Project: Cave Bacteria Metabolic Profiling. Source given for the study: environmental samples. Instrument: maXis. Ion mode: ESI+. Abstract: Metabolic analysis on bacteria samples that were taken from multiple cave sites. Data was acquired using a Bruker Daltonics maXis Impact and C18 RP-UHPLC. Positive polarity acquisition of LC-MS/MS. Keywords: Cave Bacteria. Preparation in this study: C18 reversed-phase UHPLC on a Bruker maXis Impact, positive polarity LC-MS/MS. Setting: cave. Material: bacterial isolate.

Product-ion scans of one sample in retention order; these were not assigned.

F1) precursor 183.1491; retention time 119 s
84.9598[14], 89.9214[10], 97.9700[100], 97.9869[15], 98.9750[10],
99.9386[11], 100.9334[19], 101.9356[12], 104.0092[13], 104.0477[14],
105.0334[23], 113.9647[29], 115.9903[11], 116.9711[21], 117.9812[12],
118.9414[33], 120.9543[15], 123.9691[10], 128.9379[12], 130.9796[10],
131.9746[15], 138.9636[14]

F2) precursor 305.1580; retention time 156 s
56.0185[10], 109.1058[8], 135.0811[10], 140.9965[11], 142.0440[9],
147.9922[9], 156.0549[8], 174.0838[12], 179.8829[12], 193.0261[8],
194.0077[8], 199.0066[10], 208.8789[8], 214.8914[9], 226.9117[12],
227.9129[8], 238.8688[8], 251.1518[9], 263.8801[9], 286.2192[9],
298.0753[8], 305.1566[100]

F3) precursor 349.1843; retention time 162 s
84.9608[6], 96.0779[5], 105.0356[5], 110.0757[7], 124.1087[6],
125.1695[6], 133.0215[6], 141.9992[6], 154.0330[6], 163.0601[5],
174.9006[5], 176.1199[6], 177.0428[6], 188.0109[6], 221.9361[5],
227.0148[5], 261.8257[7], 265.0811[5], 278.1681[6], 309.3720[7],
324.2558[7], 349.1823[100]

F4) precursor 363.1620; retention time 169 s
84.9607[10], 97.9711[10], 120.0834[10], 125.0248[11], 146.9951[10],
150.9399[14], 159.0389[11], 185.0515[10], 234.0423[9], 235.0744[11],
250.0032[12], 259.1209[9], 279.2130[9], 284.9015[9], 299.0928[16],
305.1573[31], 317.1077[10], 326.8807[14], 335.1843[11], 339.2237[10],
347.1680[24], 363.1634[100]

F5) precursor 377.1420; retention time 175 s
134.0618[6], 149.8648[6], 156.0374[7], 177.0466[7], 182.0647[6],
198.8802[6], 241.0548[6], 251.0413[7], 251.0791[6], 261.1265[7],
267.1053[9], 274.9074[7], 300.3753[6], 304.1353[12], 313.2043[17],
314.1376[6], 319.1364[48], 320.1379[16], 330.1917[6], 336.0727[6],
352.1321[6], 377.1381[100]

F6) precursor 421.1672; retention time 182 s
84.0799[4], 87.0461[7], 109.9213[4], 149.0339[4], 158.0778[5],
176.9305[4], 211.1443[5], 251.1172[4], 261.1299[4], 271.0922[4],
276.1591[4], 302.8371[5], 305.1595[6], 313.1996[6], 323.8011[4],
337.1980[4], 339.1935[4], 363.1625[56], 364.1708[11], 365.1707[6],
412.4331[4], 421.1676[100]

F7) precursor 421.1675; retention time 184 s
83.0732[7], 84.9608[6], 103.0889[8], 110.0735[7], 130.0829[6],
143.0742[7], 182.9942[6], 202.1109[6], 211.1420[6], 316.0823[6],
318.1708[7], 335.1656[8], 337.1893[9], 340.8309[7], 343.8173[6],
351.3886[7], 357.1998[8], 361.0943[7], 363.1628[61], 364.1595[9],
375.2202[8], 421.1679[100]

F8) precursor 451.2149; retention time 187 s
58.9206[1], 87.0418[1], 101.0624[2], 103.0403[1], 125.0425[2],
140.9987[1], 154.0795[1], 172.0952[3], 186.1101[1], 196.0896[2],
211.1429[2], 231.1268[1], 235.1108[2], 269.1349[2], 300.8578[3],
313.9684[1], 366.3022[2], 393.2097[30], 394.2137[4], 395.2113[2],
398.9603[2], 451.2147[100]

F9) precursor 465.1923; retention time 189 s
113.9759[2], 116.0479[2], 172.0944[4], 197.1375[2], 222.9702[2],
244.0911[2], 254.0982[2], 266.9236[2], 270.9575[2], 274.1506[2],
301.1007[2], 326.3990[2], 337.2433[2], 349.1809[13], 391.1908[2],
403.9666[2], 407.1869[45], 408.1916[9], 408.2487[2], 409.1905[4],
431.4669[2], 465.1936[100]

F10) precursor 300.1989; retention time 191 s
87.8934[11], 99.0437[15], 102.0914[79], 103.0972[12], 107.0846[12],
123.1173[44], 123.1361[11], 124.1196[10], 145.0184[10], 145.0507[50],
157.0224[10], 159.0654[23], 160.0633[15], 185.1678[11], 192.9819[11],
193.0454[10], 193.1387[15], 202.1084[100], 216.1220[37], 217.1273[25],
228.1238[12], 272.1469[11]

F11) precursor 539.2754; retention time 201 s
108.0448[5], 109.0471[5], 124.0173[5], 145.0037[5], 156.0120[6],
172.0980[14], 189.0505[5], 204.0946[5], 218.9816[5], 254.1015[13],
254.1728[5], 273.9969[5], 285.0398[6], 292.0087[5], 340.9749[6],
377.0052[10], 481.2743[16], 482.2866[6], 482.4883[6], 492.2831[5],
495.4150[5], 539.2742[100]

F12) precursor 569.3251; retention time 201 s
92.0512[3], 94.0695[1], 106.0550[1], 108.0468[5], 130.0189[2],
132.0171[1], 156.0149[60], 157.0175[5], 158.0100[3], 191.9650[1],
285.0260[49], 286.0266[6], 287.0220[15], 288.0256[2], 569.3248[100]

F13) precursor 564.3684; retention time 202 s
89.0625[69], 110.0711[13], 130.0902[13], 131.0712[18], 133.0880[59],
156.0146[100], 172.1304[14], 177.1137[17], 178.1167[21], 186.1150[14],
221.1396[16], 229.0465[13], 285.0232[81], 287.0216[14], 289.7009[13],
307.0181[13], 327.2135[18], 358.9951[14], 377.0018[20], 416.2610[16],
509.2047[14], 547.3378[21]

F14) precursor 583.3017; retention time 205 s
86.9931[3], 103.0379[4], 108.0449[4], 152.0873[3], 172.0975[3],
188.0107[3], 313.0055[3], 339.2961[4], 341.9779[3], 358.9880[5],
374.9246[5], 377.0087[3], 379.7796[3], 380.9775[3], 387.9386[3],
393.9401[4], 401.2011[3], 426.1270[3], 428.4527[4], 525.3044[13],
526.3027[4], 583.3026[100]

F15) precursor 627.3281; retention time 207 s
105.0369[1], 110.0750[1], 156.0115[1], 191.1004[1], 279.9682[1],
303.1526[1], 319.1012[1], 331.2211[1], 359.0848[1], 379.0011[1],
379.0785[1], 389.1922[1], 402.0175[1], 424.9867[1], 461.8729[1],
490.9344[2], 497.5499[1], 569.3203[8], 570.3353[3], 571.3254[2],
611.3219[1], 627.3282[100]

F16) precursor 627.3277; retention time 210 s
97.0873[8], 129.1026[8], 169.1313[7], 186.1161[8], 211.1408[8],
228.0877[8], 280.0120[8], 328.9667[7], 343.0490[8], 368.3773[8],
378.8665[9], 429.0789[9], 443.2473[8], 445.9087[8], 450.4536[10],
451.0444[9], 459.2205[8], 514.0513[8], 516.0046[9], 564.9025[8],
569.3215[9], 627.3293[100]

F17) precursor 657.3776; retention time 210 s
156.8905[4], 177.1211[4], 236.0240[5], 303.0322[4], 325.0702[4],
366.0690[4], 389.0950[4], 412.1935[4], 431.1773[4], 450.1372[4],
454.0934[5], 458.3391[4], 484.4693[4], 499.3794[4], 506.5389[4],
522.7863[5], 533.8936[4], 553.5129[4], 569.4186[4], 572.7439[4],
602.8721[4], 657.3768[100]

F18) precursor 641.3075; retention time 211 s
103.0560[6], 172.1013[6], 180.0828[5], 197.1255[5], 304.9066[5],
310.1668[5], 345.9557[7], 382.6749[5], 391.4780[5], 392.8913[5],
394.8638[5], 406.1213[6], 446.8739[5], 491.5691[5], 521.8813[5],
551.2181[5], 570.7894[5], 581.1941[5], 583.3035[18], 584.3192[5],
620.3915[6], 641.3085[100]

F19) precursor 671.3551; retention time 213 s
105.0696[11], 186.1158[14], 226.1611[9], 229.1784[10], 244.1392[9],
265.9723[8], 327.1337[9], 367.1341[10], 370.8839[9], 381.1289[11],
386.8783[10], 390.7941[9], 448.9270[9], 452.5522[11], 487.8741[10],
509.7106[9], 535.6028[9], 536.8318[9], 555.7123[12], 613.3439[12],
614.3413[9], 671.3568[100]

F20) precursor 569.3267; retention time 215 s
97.1068[11], 129.1101[11], 141.1048[17], 172.0988[16], 198.1328[10],
230.1170[16], 236.0512[10], 252.1615[12], 253.9798[12], 275.1236[10],
299.9944[12], 322.0020[10], 332.0670[13], 343.0560[11], 348.4264[12],
390.9868[11], 393.1121[12], 394.1612[10], 403.0468[10], 439.5091[12],
477.5717[11], 569.3260[100]

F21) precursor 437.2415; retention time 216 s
84.0847[7], 102.0916[7], 127.0918[7], 147.0213[8], 148.0136[8],
152.0872[7], 162.9632[7], 172.0992[17], 189.0559[7], 191.1334[7],
227.9701[7], 252.9572[8], 257.9196[7], 279.8916[8], 305.9695[8],
330.9193[8], 331.2232[10], 332.8568[8], 345.2349[7], 398.2162[7],
412.7536[9], 437.2391[100]

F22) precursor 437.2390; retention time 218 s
126.9765[8], 131.9773[7], 142.0860[8], 162.9908[8], 166.0811[7],
178.0503[12], 191.0314[8], 202.1112[9], 208.1151[8], 215.0572[7],
226.1067[7], 238.1564[7], 252.1513[8], 253.0928[7], 264.9837[7],
313.1577[7], 331.2226[9], 347.1872[8], 353.2806[7], 353.3404[7],
401.4908[8], 437.2408[100]

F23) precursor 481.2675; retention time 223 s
97.0008[6], 110.0769[6], 131.0269[7], 169.0971[7], 172.0977[10],
173.1300[7], 177.0781[6], 195.1153[7], 229.0877[7], 237.1024[6],
243.0869[6], 245.0780[10], 263.0879[7], 307.1837[7], 321.1529[6],
323.2330[7], 342.2448[6], 360.9664[7], 397.2207[7], 433.1304[6],
464.2291[7], 481.2673[100]

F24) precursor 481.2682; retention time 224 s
77.9383[12], 86.0981[8], 110.0723[15], 121.0884[11], 129.1055[10],
144.0765[12], 172.0997[20], 186.9709[9], 191.1087[8], 194.0936[8],
202.9801[8], 204.0294[8], 218.1177[9], 228.9797[10], 229.0760[12],
253.9003[8], 298.9587[8], 301.0659[10], 309.1402[8], 313.0441[8],
313.2085[13], 481.2689[100]

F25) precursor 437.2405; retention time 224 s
158.0835[10], 161.1388[12], 172.0961[12], 191.0620[10], 220.0949[12],
224.9549[11], 229.1602[11], 233.0767[11], 254.1075[10], 274.0529[14],
283.1302[11], 303.3604[10], 313.2234[11], 330.0992[11], 330.6592[10],
340.1349[10], 340.6924[10], 395.0572[12], 396.1208[11], 402.2129[11],
414.2049[11], 437.2411[100]

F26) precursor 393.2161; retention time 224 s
110.0834[11], 123.1224[12], 129.1067[10], 140.9985[10], 149.0276[18],
150.0667[10], 164.8822[10], 193.1366[13], 197.1309[15], 211.0912[10],
211.1432[13], 228.9075[12], 252.9321[12], 254.1475[11], 272.1508[11],
283.0685[15], 304.9040[12], 325.1782[11], 329.1790[20], 330.1894[14],
343.2216[11], 393.2148[100]

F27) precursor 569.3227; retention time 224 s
169.1154[11], 172.0942[11], 193.9523[12], 197.1302[18], 216.0967[13],
220.9303[12], 225.0315[12], 307.0275[11], 318.9557[11], 325.1053[12],
333.0056[11], 382.9859[12], 398.0181[12], 399.0379[11], 408.1588[13],
451.0942[12], 468.2301[11], 517.1240[12], 522.7216[12], 524.2361[13],
539.2799[12], 569.3217[100]

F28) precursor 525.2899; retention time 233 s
113.0684[9], 153.0980[10], 158.0816[10], 171.0822[10], 186.1170[9],
193.0388[12], 216.0546[11], 220.9113[9], 227.1263[10], 252.9401[11],
257.0825[10], 261.0862[10], 265.1090[10], 266.1262[10], 289.3197[14],
352.0064[10], 372.8710[10], 396.9972[11], 428.4006[11], 432.8514[10],
504.6041[10], 525.2946[100]

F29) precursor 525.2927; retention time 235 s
100.0808[7], 172.0994[7], 197.1315[12], 200.1240[6], 211.1453[6],
220.1118[6], 234.0966[7], 252.1256[7], 282.0298[7], 301.1013[8],
312.9479[7], 314.1799[7], 315.0331[6], 356.3053[7], 356.9773[10],
374.6779[6], 376.2186[7], 423.0123[7], 470.3814[7], 487.0381[8],
514.9185[8], 525.2927[100]

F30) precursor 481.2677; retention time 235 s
129.1041[7], 136.9348[9], 159.0933[8], 202.8916[7], 225.0972[8],
238.8928[8], 240.0879[8], 249.1172[8], 262.1724[7], 301.1579[8],
307.1100[9], 313.2047[8], 343.8464[8], 356.9247[10], 357.3567[8],
365.8007[8], 375.9295[10], 401.0999[8], 419.6910[8], 425.3828[8],
457.2350[8], 481.2672[100]
